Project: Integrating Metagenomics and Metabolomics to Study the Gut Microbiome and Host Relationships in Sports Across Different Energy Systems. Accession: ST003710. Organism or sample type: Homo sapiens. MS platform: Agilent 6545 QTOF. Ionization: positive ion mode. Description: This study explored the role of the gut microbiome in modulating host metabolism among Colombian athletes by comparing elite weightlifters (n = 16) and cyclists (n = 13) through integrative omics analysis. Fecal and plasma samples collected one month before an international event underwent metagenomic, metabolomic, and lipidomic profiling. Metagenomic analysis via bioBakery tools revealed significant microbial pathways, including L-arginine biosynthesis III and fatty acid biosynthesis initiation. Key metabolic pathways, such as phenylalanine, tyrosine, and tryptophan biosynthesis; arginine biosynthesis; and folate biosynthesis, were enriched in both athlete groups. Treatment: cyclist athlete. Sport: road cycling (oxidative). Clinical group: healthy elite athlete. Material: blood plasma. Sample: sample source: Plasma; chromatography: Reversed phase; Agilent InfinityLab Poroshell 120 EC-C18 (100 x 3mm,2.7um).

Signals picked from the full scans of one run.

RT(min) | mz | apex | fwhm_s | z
17.49 | 825.774 | 1.7e3 | 6 | -
17.50 | 431.353 | 5.4e3 | 10 | -
17.50 | 447.347 | 4.1e3 | 13 | -
17.50 | 279.093 | 2.7e3 | 80 | -
17.50 | 270.333 | 1.8e3 | 7 | -
17.52 | 121.101 | 9.9e3 | 5 | -
17.52 | 340.385 | 9.6e3 | 5 | -
17.52 | 1000.791 | 9.1e3 | 6 | 1
17.52 | 111.117 | 8.9e3 | 5 | -
17.52 | 360.325 | 8.7e3 | 4 | -
17.52 | 57.070 | 7.4e3 | 6 | -
17.52 | 139.112 | 6.8e3 | 6 | -
17.52 | 95.086 | 6.7e3 | 5 | -
17.52 | 125.096 | 6.3e3 | 5 | -
17.52 | 685.437 | 5.8e3 | 7 | 1
17.52 | 111.081 | 5.1e3 | 5 | -
17.52 | 97.065 | 4.4e3 | 4 | -
17.52 | 81.070 | 4.3e3 | 6 | -
17.52 | 177.164 | 4.2e3 | 5 | -
17.52 | 212.237 | 2.5e3 | 33 | -
17.52 | 441.299 | 2.1e3 | 8 | -
17.54 | 149.133 | 7.7e3 | 5 | -
17.54 | 123.117 | 6.8e3 | 5 | -
17.54 | 55.055 | 6.2e3 | 4 | -
17.54 | 163.149 | 5.9e3 | 6 | -
17.54 | 83.086 | 5.6e3 | 5 | -
17.54 | 107.086 | 5.6e3 | 6 | -
17.54 | 153.128 | 5.0e3 | 4 | -
17.54 | 656.512 | 3.4e3 | 11 | -
17.54 | 129.018 | 3.0e3 | 13 | -
17.54 | 167.144 | 3.0e3 | 4 | -
17.54 | 121.040 | 2.9e3 | 7 | -
17.54 | 181.160 | 2.9e3 | 4 | -
17.54 | 414.271 | 2.2e3 | 4 | -
17.54 | 661.464 | 2.0e3 | 5 | -
17.54 | 285.335 | 1.6e3 | 8 | -
17.55 | 93.034 | 3.1e3 | 5 | -
17.55 | 679.433 | 2.6e3 | 16 | -
17.55 | 774.272 | 2.5e3 | 30 | -
17.55 | 265.253 | 2.5e3 | 5 | -
